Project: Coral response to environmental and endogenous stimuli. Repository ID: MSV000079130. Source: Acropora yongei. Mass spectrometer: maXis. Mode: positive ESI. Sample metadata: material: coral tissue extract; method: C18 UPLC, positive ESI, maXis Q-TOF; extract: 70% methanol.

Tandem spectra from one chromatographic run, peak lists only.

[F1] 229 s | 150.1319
92.0582:5.88;
106.0658:6.27;
118.0641:6.37;
119.0705:5.88;
120.0808:17.72;
122.0916:5.29;
134.0951:60.94;
134.9426:6.85;
135.1029:100.00;
136.1056:15.38

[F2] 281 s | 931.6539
337.2459:13.31;
412.2859:40.04;
413.2877:13.00;
430.2935:63.96;
431.2982:20.91;
448.3063:34.16;
449.3097:11.28;
466.3159:100.00;
467.3153:35.82;
468.3219:8.64

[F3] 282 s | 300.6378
139.0666:44.24;
140.1365:44.24;
161.1072:51.90;
218.0950:55.13;
231.1218:48.71;
234.0994:46.80;
235.1273:48.07;
244.1328:100.00;
253.1413:79.49;
272.1177:46.80

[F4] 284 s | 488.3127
137.0536:54.12;
173.0785:53.27;
226.1721:51.66;
229.0063:50.00;
239.1204:49.19;
247.9372:48.39;
291.0375:46.73;
359.1692:51.66;
413.2723:90.14;
470.2899:100.00

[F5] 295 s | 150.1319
91.0533:3.67;
94.0663:4.25;
117.0562:3.99;
118.0769:4.18;
120.0806:22.67;
121.0910:3.93;
123.1055:4.25;
134.0959:49.58;
135.1035:100.00;
136.1067:19.76

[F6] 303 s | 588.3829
106.0508:13.67;
131.0906:12.11;
184.0740:100.00;
185.0775:11.91;
186.1238:13.48;
239.1387:11.91;
358.8823:12.30;
363.2386:11.91;
383.0430:16.21;
405.3070:11.52

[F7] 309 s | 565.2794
286.0370:18.07;
322.6740:25.17;
411.1556:21.62;
413.1798:19.68;
427.7520:18.71;
427.8714:18.38;
436.2191:18.07;
438.1332:18.07;
439.1570:100.00;
441.1724:65.82

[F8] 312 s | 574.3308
104.1094:25.95;
109.0275:17.30;
179.1127:16.76;
184.0732:100.00;
185.0731:18.92;
186.0830:17.03;
265.8902:18.65;
334.6705:19.19;
430.1994:17.57;
516.2795:25.68

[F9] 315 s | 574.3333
123.0593:15.81;
124.9965:16.78;
171.0265:14.07;
184.0722:100.00;
184.1065:14.56;
255.1163:14.82;
358.1474:15.81;
367.1864:14.07;
368.1709:15.06;
448.2058:24.19

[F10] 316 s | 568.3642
132.0990:18.80;
223.1679:15.66;
235.1252:16.46;
289.1727:18.02;
317.2101:15.93;
390.1550:16.46;
401.9868:19.06;
442.2403:100.00;
442.2848:26.37;
443.2468:41.77

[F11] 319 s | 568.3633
104.1075:53.08;
132.0997:26.83;
306.1595:25.66;
307.1544:20.12;
309.1282:22.16;
432.8311:18.66;
442.2435:100.00;
443.2465:18.66;
443.3111:20.41;
506.8414:18.95

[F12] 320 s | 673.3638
119.0854:58.06;
121.0984:37.45;
145.1001:40.99;
147.1172:38.62;
159.1156:56.40;
163.1482:39.82;
215.1818:100.00;
229.1952:38.87;
257.1891:70.17;
275.2019:54.25

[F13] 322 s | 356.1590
130.9986:24.72;
156.0334:65.72;
158.9954:40.72;
168.0384:23.03;
174.0413:23.60;
194.0999:25.00;
228.0576:38.77;
237.0585:44.09;
275.0439:27.54;
275.1208:100.00

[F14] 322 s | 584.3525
104.1046:14.92;
123.0790:9.58;
139.0712:11.15;
184.0710:100.00;
199.1452:10.05;
219.0570:10.83;
265.1374:17.27;
281.0837:10.83;
284.1316:9.58;
333.2224:11.30

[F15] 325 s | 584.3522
104.1063:26.86;
180.1156:11.74;
184.0724:100.00;
253.9458:10.57;
267.1151:15.44;
364.2178:10.40;
481.0779:10.74;
523.2214:10.57;
566.3267:17.11;
582.2970:10.40

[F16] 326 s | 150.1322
91.0509:7.28;
107.0722:8.83;
108.0758:4.82;
119.0784:4.97;
120.0802:36.82;
121.0817:4.90;
132.0785:4.68;
134.0950:59.18;
135.1035:100.00;
136.1065:19.01

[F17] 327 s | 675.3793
135.1155:42.21;
159.1154:30.57;
175.1462:30.27;
215.1810:45.00;
241.1936:100.00;
259.2054:50.83;
278.2205:31.40;
349.2340:28.05;
351.2546:41.11;
673.3366:70.02

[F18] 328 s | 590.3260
179.1443:14.28;
184.0735:23.80;
289.2160:10.92;
331.2622:26.68;
350.2750:10.42;
387.2896:21.35;
405.2985:100.00;
406.2998:23.32;
418.2936:18.31;
468.2537:14.12

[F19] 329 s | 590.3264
184.0743:85.25;
185.0754:16.74;
289.2128:18.29;
293.2127:19.84;
331.2645:17.72;
349.2751:15.33;
388.2890:15.47;
405.3002:100.00;
406.3029:34.18;
468.2583:40.09

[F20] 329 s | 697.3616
183.0953:23.19;
209.0536:17.38;
282.1866:18.60;
354.9683:16.78;
370.8758:18.30;
383.2066:16.78;
475.1859:19.21;
477.7794:19.21;
495.2452:17.08;
695.3352:100.00

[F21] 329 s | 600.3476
124.9943:20.69;
172.0483:18.81;
184.0716:100.00;
281.1745:21.95;
286.0005:21.01;
304.0993:19.12;
360.1842:24.45;
445.7779:22.57;
474.2307:29.15;
541.2233:18.81

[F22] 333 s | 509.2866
101.0777:70.73;
123.1168:76.83;
184.1282:76.83;
195.0359:75.61;
211.0872:76.83;
218.9634:80.49;
219.1018:74.39;
241.9229:73.17;
448.2647:100.00;
449.2808:74.39

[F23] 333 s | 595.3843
109.1024:15.97;
132.1042:36.87;
139.0739:16.43;
155.0772:19.02;
346.1915:18.54;
372.6525:16.43;
468.2583:100.00;
469.2616:65.97;
470.2560:24.65;
509.2903:17.14

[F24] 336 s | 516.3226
104.1058:51.56;
125.0020:16.59;
155.1090:13.90;
158.9646:14.79;
161.0944:13.23;
184.0735:100.00;
395.1641:13.45;
459.2642:16.59;
461.2068:14.79;
513.3386:16.37

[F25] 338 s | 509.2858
104.1060:100.00;
185.0335:26.13;
231.0944:24.32;
235.1266:25.23;
247.1724:29.74;
249.1789:39.19;
251.1936:31.52;
278.1519:25.68;
279.1186:26.13;
347.2188:26.58

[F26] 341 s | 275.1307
98.9736:30.96;
105.0719:23.07;
112.9901:18.46;
131.0011:83.06;
134.0272:18.01;
147.0308:28.12;
149.0130:26.05;
156.0346:100.00;
158.9957:38.84;
191.0235:24.71

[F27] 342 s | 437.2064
111.0797:86.98;
123.0812:92.75;
199.8396:81.21;
224.0743:97.11;
247.9021:92.75;
252.9188:84.09;
295.1594:92.75;
297.1149:100.00;
313.1489:82.62;
322.9564:84.09

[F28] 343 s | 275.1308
97.0280:32.79;
112.9931:35.40;
130.9982:100.00;
147.0282:76.95;
149.0104:43.51;
156.0348:70.46;
167.0209:30.20;
170.9984:28.25;
177.0047:29.54;
203.0227:31.18

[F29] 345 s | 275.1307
95.0824:32.25;
105.0720:32.25;
111.0336:22.78;
112.0277:22.78;
119.0813:34.33;
131.0013:100.00;
149.0127:57.37;
173.0100:25.44;
175.0210:24.85;
204.9330:25.73

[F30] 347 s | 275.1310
98.9759:17.57;
131.0006:100.00;
131.0843:14.62;
132.0246:11.68;
147.0306:23.71;
149.0120:38.33;
156.0355:49.22;
158.9957:14.01;
191.0230:16.00;
203.0200:12.02

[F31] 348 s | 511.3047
105.0692:50.00;
133.1010:51.07;
145.1010:52.69;
147.1164:72.17;
159.1158:80.81;
161.1292:49.46;
171.1132:46.48;
173.1289:47.83;
175.1502:50.54;
259.2045:100.00

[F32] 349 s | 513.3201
91.0526:50.54;
107.0841:44.78;
119.0858:73.29;
121.0998:46.92;
135.1179:58.50;
161.1344:48.73;
241.1910:48.36;
259.2034:64.60;
277.2155:55.22;
511.2866:100.00

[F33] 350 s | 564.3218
104.1061:55.71;
146.9813:27.42;
168.0747:9.72;
237.1093:10.71;
332.7397:10.14;
381.2338:11.43;
505.2310:100.00;
506.2341:27.42;
507.2392:10.86;
524.2728:9.72

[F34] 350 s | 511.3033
104.1066:97.11;
132.1028:100.00;
136.1182:29.46;
137.0939:26.95;
178.1059:47.30;
183.0681:31.12;
234.1282:26.95;
359.1721:28.21;
378.8163:28.62;
470.2006:30.28

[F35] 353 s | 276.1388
112.9891:28.91;
131.0010:100.00;
131.0866:27.47;
138.0243:36.99;
149.0096:74.27;
152.9830:38.43;
156.0339:49.12;
177.0040:26.88;
185.1312:25.15;
233.0309:45.39

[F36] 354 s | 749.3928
237.1450:76.16;
312.2491:91.07;
339.1667:89.58;
428.2747:77.65;
435.8656:100.00;
524.2906:74.66;
587.3146:95.57;
632.2543:70.16;
635.4259:77.65;
704.3801:70.16

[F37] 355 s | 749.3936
116.0785:93.34;
161.1298:100.00;
290.1544:78.33;
295.2172:76.63;
361.1620:76.63;
434.2091:91.64;
456.3133:81.66;
535.3714:75.00;
565.3708:75.00;
687.3338:83.29

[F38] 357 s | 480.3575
95.0843:10.58;
104.1057:100.00;
109.1126:14.55;
124.9996:14.88;
133.1026:12.23;
184.0733:50.93;
191.0812:11.74;
267.1309:11.57;
285.2330:12.40;
309.2610:10.74

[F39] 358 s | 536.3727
104.1053:100.00;
113.0580:21.27;
132.1028:47.50;
159.1203:22.93;
174.1427:20.94;
194.9604:23.93;
232.0758:20.94;
252.1363:24.26;
404.7843:20.61;
422.8351:22.60

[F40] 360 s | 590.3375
146.9811:100.00;
147.9852:12.68;
290.2157:6.53;
385.2727:26.05;
386.2756:12.76;
405.3012:28.59;
407.2536:41.97;
408.2583:14.37;
531.2454:79.39;
532.2504:19.68

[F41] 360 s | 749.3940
107.9618:62.11;
194.0361:53.68;
197.0808:61.07;
329.0145:52.64;
337.1649:71.62;
395.2000:53.68;
436.5349:72.66;
444.9957:52.64;
592.8258:56.84;
747.4214:100.00

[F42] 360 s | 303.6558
104.1069:40.16;
112.9922:28.78;
124.9996:73.24;
162.9471:39.89;
180.9536:30.81;
181.0238:32.08;
184.0735:100.00;
192.9565:37.38;
240.0985:83.06;
241.0965:29.30

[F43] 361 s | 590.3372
104.1032:13.10;
146.9815:100.00;
184.0707:18.08;
369.2779:14.71;
385.2724:57.62;
386.2743:16.46;
405.2992:36.52;
407.2543:38.65;
408.2583:17.46;
531.2465:81.05

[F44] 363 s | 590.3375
104.1045:77.73;
125.0029:17.80;
146.9811:48.95;
184.0721:81.93;
381.2019:17.80;
385.2708:23.56;
405.3069:31.67;
407.2462:21.20;
531.2488:100.00;
532.2560:52.34

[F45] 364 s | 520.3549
91.0525:21.48;
104.1037:30.57;
158.1025:19.56;
159.1101:19.56;
184.0734:100.00;
185.0753:26.73;
203.1531:19.01;
221.1147:18.74;
236.1467:25.61;
264.1335:19.56

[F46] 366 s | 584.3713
177.0939:9.59;
234.1329:10.83;
369.2059:9.91;
410.9297:11.30;
425.2508:10.83;
464.2383:10.22;
481.2482:12.85;
525.2809:100.00;
526.2822:29.71;
527.2928:15.01

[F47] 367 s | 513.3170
163.1506:95.63;
177.1578:84.02;
198.0855:94.20;
209.0823:85.49;
236.9678:89.82;
241.1928:92.77;
353.2231:89.82;
406.1637:86.96;
409.3545:100.00;
437.1639:85.49

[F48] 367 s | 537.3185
104.1053:100.00;
132.0991:74.10;
135.0270:51.80;
275.1172:53.57;
338.1969:58.03;
387.2063:60.72;
405.1896:53.57;
534.2960:59.81;
534.3532:70.55;
535.3914:52.66

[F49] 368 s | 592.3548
104.1069:26.32;
146.9814:100.00;
331.2720:11.78;
387.2883:63.43;
388.2898:27.20;
409.2712:31.32;
410.2745:21.80;
531.2480:23.80;
533.2635:52.49;
534.2678:35.96

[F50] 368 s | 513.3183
95.0846:53.46;
121.1046:67.28;
122.1032:66.31;
139.1445:55.40;
145.1065:57.40;
149.1392:100.00;
219.0519:66.31;
235.1243:65.34;
243.2080:88.07;
316.9024:72.25

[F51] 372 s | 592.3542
104.1061:42.02;
146.9813:22.91;
149.0935:9.80;
207.9965:12.95;
249.1633:10.27;
313.2840:10.58;
507.2449:11.85;
533.2614:100.00;
534.2697:35.69;
535.2665:13.43

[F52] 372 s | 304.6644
104.1073:54.74;
123.1188:37.89;
132.0851:37.89;
162.9491:45.26;
169.0022:37.38;
184.0717:100.00;
204.9443:32.64;
210.9642:60.01;
227.1063:39.48;
249.1853:34.74

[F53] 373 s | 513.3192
104.1046:100.00;
116.8991:30.04;
133.1026:31.93;
184.0749:45.06;
203.0484:31.45;
219.0159:30.04;
313.2756:31.93;
350.6873:30.97;
368.7357:30.97;
478.3193:38.50

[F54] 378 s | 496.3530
104.1067:29.08;
123.0789:9.42;
184.0712:100.00;
207.1352:9.83;
236.1470:35.74;
264.9721:9.28;
307.2229:13.57;
347.2556:10.94;
411.2320:9.28;
449.1656:10.80

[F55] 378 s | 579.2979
115.0365:17.49;
147.0109:11.98;
230.9932:38.01;
249.0039:11.16;
341.0527:16.81;
353.2637:100.00;
354.2680:30.86;
355.2631:15.15;
411.8578:9.78;
561.2766:10.88

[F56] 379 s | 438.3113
155.0093:7.04;
266.2834:100.00;
267.2879:26.51;
268.2889:4.86;
284.2937:34.96;
285.2962:5.08;
286.2943:4.95;
364.2605:8.69;
365.2571:2.65;
420.2909:2.31

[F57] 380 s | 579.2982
212.9884:9.22;
230.9967:10.84;
249.0101:10.71;
341.0506:13.01;
353.2644:100.00;
354.2684:20.06;
361.2417:9.62;
415.0547:9.89;
416.2070:8.94;
491.7823:8.94

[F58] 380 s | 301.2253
104.1062:70.85;
105.0660:33.52;
107.0857:34.69;
112.9889:58.30;
118.9174:41.70;
131.0840:65.28;
136.9296:44.60;
184.0724:100.00;
186.1369:31.49;
192.9583:45.19

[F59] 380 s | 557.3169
109.0969:32.57;
111.1164:15.77;
123.1145:27.73;
239.2349:91.85;
240.2374:33.08;
244.9995:20.36;
308.9032:16.54;
313.2715:100.00;
314.2823:34.11;
471.7594:16.54

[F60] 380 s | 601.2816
104.1063:100.00;
137.0974:50.00;
149.0521:52.43;
293.0977:47.59;
314.0487:58.05;
341.1635:57.28;
357.1417:64.53;
445.2780:48.39;
486.2108:49.20;
517.8126:53.24

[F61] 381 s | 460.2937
120.9658:10.11;
136.9339:8.37;
145.9977:9.39;
176.9922:67.43;
178.9933:4.84;
195.0033:16.91;
337.2723:15.21;
417.2367:100.00;
418.2392:17.85;
419.2470:6.50

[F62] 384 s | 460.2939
120.9645:9.63;
125.0588:7.56;
167.0650:7.44;
176.9913:50.83;
195.0053:13.54;
266.2765:7.68;
395.0305:8.05;
417.2362:100.00;
418.2443:22.07;
419.2458:10.85

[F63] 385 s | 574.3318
98.9816:5.62;
119.0865:10.49;
121.0999:5.92;
133.1005:4.92;
135.1172:4.68;
173.0176:7.36;
184.0730:100.00;
389.3042:64.11;
390.3075:16.02;
391.3072:7.90

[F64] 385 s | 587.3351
184.1008:82.43;
211.1446:75.67;
224.0575:78.40;
245.0807:75.67;
316.8980:83.80;
337.1103:97.26;
372.2101:94.60;
392.0611:87.83;
404.2561:100.00;
497.1861:78.40

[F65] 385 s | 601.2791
153.0538:83.09;
198.9713:68.82;
202.0797:71.42;
214.9831:75.28;
222.9834:75.28;
270.9805:100.00;
384.0986:71.42;
389.2997:75.28;
422.8639:76.59;
599.2395:72.72

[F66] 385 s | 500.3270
104.1049:14.73;
106.0627:100.00;
124.0748:81.10;
124.9980:38.55;
181.0242:37.79;
186.0309:17.41;
204.0419:44.04;
236.1456:16.22;
260.0653:18.01;
298.8843:9.67

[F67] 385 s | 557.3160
113.1342:25.51;
190.9987:29.27;
201.0625:21.45;
239.2350:71.58;
275.2521:29.57;
313.2710:100.00;
314.2784:22.61;
331.2892:24.63;
361.2646:21.15;
387.2935:26.10

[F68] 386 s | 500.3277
106.0640:66.99;
124.0741:100.00;
124.9983:51.46;
125.0765:18.31;
181.0255:47.66;
186.0329:22.11;
204.0440:56.30;
236.1448:16.06;
260.0678:24.52;
445.2574:14.16

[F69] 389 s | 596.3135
195.0023:20.97;
207.9966:41.72;
249.1545:19.36;
389.3073:28.42;
429.2903:29.03;
491.2495:30.44;
509.2630:100.00;
510.2640:23.99;
511.2842:23.99;
535.2814:36.08

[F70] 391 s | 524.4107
106.0664:11.58;
144.0966:10.13;
157.1011:10.29;
207.1100:11.41;
236.1501:100.00;
237.1549:22.35;
376.8865:10.29;
417.7482:10.61;
463.1762:10.45;
506.3880:14.79

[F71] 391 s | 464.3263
173.1490:14.73;
209.0765:17.24;
292.2994:100.00;
293.3001:41.50;
310.3021:30.83;
316.1656:14.97;
365.1718:14.51;
384.8797:17.69;
445.2805:16.55;
446.3022:14.28

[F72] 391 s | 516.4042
104.1053:100.00;
109.1003:38.00;
140.0684:38.00;
185.1097:33.92;
230.9256:47.96;
231.0496:34.50;
266.2474:43.88;
354.2524:35.08;
418.2975:38.00;
483.2586:34.50

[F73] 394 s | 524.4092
189.1659:11.05;
202.0713:10.52;
236.1496:100.00;
237.1520:13.01;
382.2171:11.59;
433.2979:10.70;
461.3357:11.05;
462.4007:10.52;
506.3797:43.30;
508.3926:10.52

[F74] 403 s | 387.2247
109.1085:12.88;
132.9903:13.38;
163.0761:14.14;
168.9661:17.18;
175.1449:13.64;
271.8882:16.66;
322.9103:13.89;
324.3243:100.00;
324.3818:14.90;
325.3279:25.24

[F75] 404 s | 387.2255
112.1164:16.99;
154.0702:16.43;
197.0422:16.43;
221.1007:18.95;
299.1285:28.12;
300.1290:26.73;
306.0077:17.55;
324.3266:100.00;
325.3274:53.22;
326.3305:18.95

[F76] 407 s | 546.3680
104.1069:58.11;
146.9828:22.56;
191.0763:7.21;
192.9598:7.42;
341.3026:15.86;
363.2769:6.18;
461.2531:9.68;
487.2765:100.00;
488.2823:20.39;
492.3357:6.59

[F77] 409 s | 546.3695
104.1057:51.51;
146.9807:37.01;
207.9990:15.37;
270.3187:19.70;
341.3030:22.29;
461.2577:15.80;
487.2808:100.00;
488.2844:35.72;
489.2785:17.32;
546.3613:22.08

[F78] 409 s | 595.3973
104.1115:100.00;
123.0793:85.97;
203.1908:84.38;
217.1121:92.19;
250.1136:87.49;
319.2129:96.89;
400.2536:84.38;
419.8378:90.67;
423.8395:96.89;
457.2209:90.67

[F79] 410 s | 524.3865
98.9823:9.42;
104.1065:54.79;
155.0105:15.75;
184.0737:100.00;
185.0742:25.29;
258.1035:10.10;
293.0954:9.69;
341.3042:18.58;
506.3598:14.14;
507.3690:9.96

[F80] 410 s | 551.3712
136.0072:49.24;
157.0889:51.58;
184.0714:100.00;
185.0764:53.15;
271.8363:49.24;
294.1389:46.89;
325.0891:68.02;
429.3313:51.58;
461.2516:62.52;
520.4173:50.00

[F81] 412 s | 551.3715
158.1183:73.22;
158.9653:77.46;
183.1279:80.28;
184.0745:91.53;
247.0795:84.46;
270.3127:100.00;
322.2534:87.29;
461.3670:98.59;
532.3711:76.05;
549.3826:76.05

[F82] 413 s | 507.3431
104.1076:100.00;
107.9706:78.08;
135.1198:79.47;
156.9344:80.86;
198.0131:83.58;
240.0542:80.86;
373.2259:86.29;
403.8656:90.40;
445.3251:79.47;
449.8470:84.97

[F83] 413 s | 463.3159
141.0857:9.36;
155.0106:14.51;
174.9559:10.14;
235.1276:10.77;
263.1591:9.83;
294.3159:100.00;
312.3260:34.33;
379.1083:10.14;
392.2957:12.48;
448.3047:10.14

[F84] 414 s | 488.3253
176.9929:75.44;
177.9956:17.87;
195.0014:14.39;
308.9462:7.09;
365.3037:14.69;
366.3034:9.15;
427.2613:13.40;
428.2637:9.01;
445.2678:100.00;
446.2747:24.05

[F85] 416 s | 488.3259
120.9680:4.84;
145.9937:6.99;
176.9913:53.71;
195.0039:14.97;
294.3162:5.83;
365.2990:9.47;
427.2552:8.81;
445.2666:100.00;
446.2723:21.46;
447.2695:7.15

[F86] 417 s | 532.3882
104.1063:21.94;
162.9644:8.65;
174.9818:8.51;
193.0868:8.36;
208.9758:10.45;
396.2182:13.59;
471.3931:9.41;
473.3017:100.00;
474.2985:30.88;
475.3105:9.55

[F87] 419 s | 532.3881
123.0794:12.35;
183.0685:13.31;
263.1684:13.06;
373.2243:14.26;
406.3085:13.78;
450.8221:13.06;
473.2960:100.00;
474.3007:49.17;
475.3088:16.87;
514.3421:12.83

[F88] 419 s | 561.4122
213.0320:69.11;
268.1541:68.05;
301.1291:69.11;
302.0761:66.01;
328.1930:68.05;
334.2525:60.84;
335.1263:66.01;
423.1638:62.92;
485.2606:69.11;
559.3511:100.00

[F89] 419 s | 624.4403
117.0911:13.39;
184.0722:100.00;
185.0779:21.94;
250.1168:15.01;
295.1636:13.62;
319.2379:20.09;
352.6589:13.85;
355.1674:14.09;
506.7919:15.01;
622.0394:21.70

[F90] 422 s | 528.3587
98.9817:29.88;
106.0641:76.89;
107.0678:31.65;
124.0750:100.00;
124.9992:48.82;
181.0231:44.98;
186.0352:26.92;
204.0413:63.89;
205.0468:18.34;
260.0698:27.22

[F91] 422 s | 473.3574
93.0655:90.14;
123.1168:85.21;
209.0824:90.14;
223.0611:86.84;
224.9047:93.40;
370.8413:85.21;
392.8425:78.65;
429.2195:90.14;
454.4376:100.00;
471.3284:81.95

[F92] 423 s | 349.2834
97.0644:6.43;
109.0624:8.22;
109.0981:9.47;
123.0814:26.98;
141.9778:6.43;
179.1422:100.00;
180.1475:20.91;
193.1543:10.19;
237.1299:6.43;
293.2073:14.66

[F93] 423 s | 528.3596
106.0649:71.19;
121.0277:18.96;
124.0748:100.00;
124.9974:33.76;
181.0267:39.99;
204.0403:24.16;
260.0701:18.18;
458.2375:18.96;
471.2801:17.66;
528.3519:86.23

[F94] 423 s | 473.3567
133.0086:71.64;
167.1085:63.52;
171.0705:94.57;
175.1316:62.16;
235.0596:63.52;
305.2104:68.92;
329.1446:79.72;
387.1861:67.53;
411.2082:62.16;
415.2862:100.00

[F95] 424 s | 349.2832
107.0833:15.20;
121.0625:13.81;
123.0794:100.00;
131.0884:14.50;
135.1155:14.37;
137.0954:15.20;
173.1320:16.32;
179.1417:92.04;
293.2092:65.28;
294.2170:20.78

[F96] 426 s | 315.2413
105.0689:100.00;
117.0686:65.92;
119.0872:56.59;
129.0682:49.19;
131.0844:71.73;
133.0993:68.51;
143.0858:63.67;
145.0996:80.37;
159.1145:57.86;
171.1147:67.19

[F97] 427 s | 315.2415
105.0695:76.61;
117.0692:75.34;
119.0850:97.12;
121.1005:46.80;
129.0697:53.86;
131.0854:86.87;
133.1002:100.00;
145.1014:59.28;
159.1155:52.88;
173.1311:61.52

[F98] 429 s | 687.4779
177.1117:18.54;
217.0417:14.89;
260.9421:15.20;
288.9227:15.81;
355.2282:100.00;
356.2387:50.15;
414.8856:14.89;
464.3422:20.67;
486.8662:15.50;
562.8298:14.89

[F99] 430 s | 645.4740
104.1102:91.85;
133.1003:70.27;
184.0685:75.65;
226.9653:90.54;
237.9241:93.21;
284.0344:97.28;
321.2027:71.63;
349.1647:78.37;
563.2960:72.94;
643.3992:100.00

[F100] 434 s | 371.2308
143.0400:12.61;
155.0822:10.51;
157.0213:12.08;
164.0820:11.56;
165.0877:13.49;
180.9553:12.26;
183.1168:13.13;
245.1159:100.00;
246.1197:21.55;
291.9004:11.21

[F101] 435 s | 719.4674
123.0373:10.88;
184.0777:26.59;
245.1160:100.00;
246.1196:15.37;
371.1827:43.53;
371.2195:66.85;
372.1819:13.48;
372.2216:13.12;
448.2562:10.71;
717.4565:12.09

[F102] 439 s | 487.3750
137.0555:75.62;
192.1391:74.35;
223.1081:89.75;
263.0869:73.07;
353.2031:79.50;
367.1924:100.00;
387.2839:80.78;
389.2721:74.35;
403.2858:76.90;
445.2611:78.23

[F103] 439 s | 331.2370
105.0710:41.70;
107.0456:50.49;
119.0840:100.00;
121.1021:33.57;
128.0609:41.70;
143.0856:52.20;
145.0999:36.28;
147.0773:47.12;
155.0818:36.94;
161.0979:51.51

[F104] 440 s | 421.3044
117.0670:18.75;
130.9978:23.36;
131.0903:25.81;
147.0399:17.93;
149.0218:28.54;
219.1101:19.02;
309.1342:17.93;
385.2789:20.92;
403.2787:100.00;
404.2802:24.45

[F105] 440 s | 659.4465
252.1787:15.01;
289.1419:16.63;
301.1075:14.78;
301.8747:16.39;
311.9328:14.09;
329.2061:51.95;
333.1390:14.32;
353.2061:100.00;
354.2121:51.51;
473.1611:13.62

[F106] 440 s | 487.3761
132.9878:9.92;
137.1277:12.26;
263.1935:14.78;
279.9705:12.06;
291.0333:10.12;
297.1218:10.89;
367.1919:100.00;
368.2002:24.90;
369.2024:11.68;
403.2836:17.90

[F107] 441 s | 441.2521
147.0833:89.60;
149.0643:75.34;
157.1007:85.69;
195.1048:74.02;
207.8548:81.84;
261.1365:72.71;
331.1223:100.00;
367.1207:74.02;
395.2354:81.84;
403.2560:77.93

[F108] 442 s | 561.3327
104.1051:18.93;
123.0767:18.93;
195.0012:100.00;
214.0782:18.62;
240.9265:18.30;
288.9219:30.59;
367.3193:63.09;
408.3234:17.98;
425.2685:29.66;
561.3251:29.98

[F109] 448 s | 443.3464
107.9673:94.47;
127.1439:87.53;
163.1500:74.98;
184.0714:62.51;
189.0130:69.45;
217.0064:63.89;
279.1259:81.93;
285.2202:81.93;
441.2137:100.00;
441.4019:66.65

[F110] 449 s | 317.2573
105.0681:79.74;
117.0710:71.63;
119.0836:100.00;
129.0666:32.71;
131.0845:47.66;
145.1015:52.64;
146.1005:35.21;
157.0982:33.64;
159.1167:30.83;
173.1295:43.31

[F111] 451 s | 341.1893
91.0527:65.24;
105.0027:88.99;
117.0684:92.40;
166.0298:100.00;
187.0424:60.17;
191.0347:57.64;
193.0493:80.52;
211.0659:65.24;
212.0827:66.94;
223.0603:75.45

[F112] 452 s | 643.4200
249.1070:5.68;
271.1274:6.62;
325.2058:5.36;
341.1785:100.00;
342.1797:38.48;
343.1741:9.05;
359.1870:17.77;
360.1234:7.04;
415.1770:8.10;
463.7285:6.73

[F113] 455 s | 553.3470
107.0844:58.01;
119.0866:94.19;
121.0638:40.04;
145.0984:46.61;
171.1165:100.00;
197.1320:45.39;
211.1473:85.69;
221.1347:44.41;
223.1497:53.91;
247.1427:45.14

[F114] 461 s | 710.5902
293.1763:9.83;
355.2213:100.00;
356.2294:25.02;
357.2290:8.11;
378.3346:45.48;
379.2220:56.25;
379.3372:10.86;
380.2396:9.94;
506.6965:6.74;
583.7898:7.54

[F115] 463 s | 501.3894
165.1592:80.88;
179.0675:72.06;
226.9418:73.53;
290.1484:94.12;
292.1690:100.00;
322.8676:72.06;
378.3484:76.47;
415.1855:91.18;
447.3001:82.35;
485.3621:76.47

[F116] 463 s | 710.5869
241.1835:15.23;
355.2214:100.00;
356.2277:21.33;
378.3339:38.77;
379.2455:44.04;
381.2443:22.16;
431.8539:17.72;
439.2803:14.95;
511.2635:16.89;
555.8259:16.89

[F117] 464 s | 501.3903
111.0821:93.59;
196.9417:96.83;
225.0512:82.29;
263.1717:100.00;
280.9145:88.75;
355.2424:90.36;
359.2598:80.67;
418.2532:77.44;
439.3141:80.67;
455.3293:90.36

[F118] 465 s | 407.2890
109.1006:19.03;
149.0294:22.49;
162.0516:19.03;
230.2009:17.29;
262.2560:18.34;
281.1747:20.41;
282.1795:24.89;
295.1523:100.00;
297.1540:21.10;
345.2798:18.68
